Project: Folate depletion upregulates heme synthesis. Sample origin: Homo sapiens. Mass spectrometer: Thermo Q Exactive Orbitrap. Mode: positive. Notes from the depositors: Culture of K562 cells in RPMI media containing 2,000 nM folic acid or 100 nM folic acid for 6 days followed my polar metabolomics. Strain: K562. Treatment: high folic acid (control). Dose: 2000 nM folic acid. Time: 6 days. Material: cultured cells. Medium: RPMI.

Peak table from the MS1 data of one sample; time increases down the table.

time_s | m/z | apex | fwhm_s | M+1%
651 | 225.016 | 1.6e5 | 11 | -
651 | 302.071 | 1.5e5 | 13 | -
651 | 184.008 | 1.4e5 | 30 | -
651 | 273.072 | 1.3e5 | 43 | -
651 | 786.600 | 1.2e5 | 22 | -
651 | 106.050 | 1.0e5 | 24 | -
651 | 284.098 | 1.0e5 | 48 | -
653 | 260.044 | 1.3e6 | 13 | -
653 | 348.070 | 1.3e6 | 22 | 12
653 | 710.035 | 1.3e6 | 13 | 35
653 | 198.098 | 1.3e6 | 13 | -
653 | 428.037 | 1.2e6 | 19 | -
653 | 617.824 | 9.3e5 | 26 | -
653 | 726.014 | 7.8e5 | 11 | 21
653 | 219.018 | 7.3e5 | 13 | -
653 | 214.091 | 5.7e5 | 154 | -
653 | 269.029 | 5.7e5 | 39 | -
653 | 330.093 | 5.7e5 | 15 | -
653 | 508.035 | 5.0e5 | 13 | -
653 | 399.081 | 4.1e5 | 11 | -
653 | 184.082 | 3.9e5 | 28 | -
653 | 184.067 | 3.8e5 | 22 | -
653 | 244.067 | 3.4e5 | 9 | -
653 | 237.028 | 3.4e5 | 13 | -
653 | 319.077 | 3.0e5 | 15 | -
653 | 708.225 | 3.0e5 | 17 | -
653 | 247.048 | 2.5e5 | 19 | -
653 | 301.071 | 2.3e5 | 9 | -
653 | 333.094 | 2.2e5 | 15 | -
653 | 346.125 | 2.1e5 | 17 | -
653 | 708.654 | 2.0e5 | 19 | -
653 | 386.147 | 1.7e5 | 9 | -
653 | 255.061 | 1.7e5 | 11 | -
653 | 258.061 | 1.5e5 | 32 | -
653 | 150.055 | 1.4e5 | 9 | -
653 | 316.994 | 1.3e5 | 11 | -
653 | 177.958 | 1.3e5 | 28 | -
653 | 201.040 | 1.2e5 | 9 | -
653 | 130.933 | 1.0e5 | 9 | -
655 | 97.991 | 1.0e6 | 19 | -
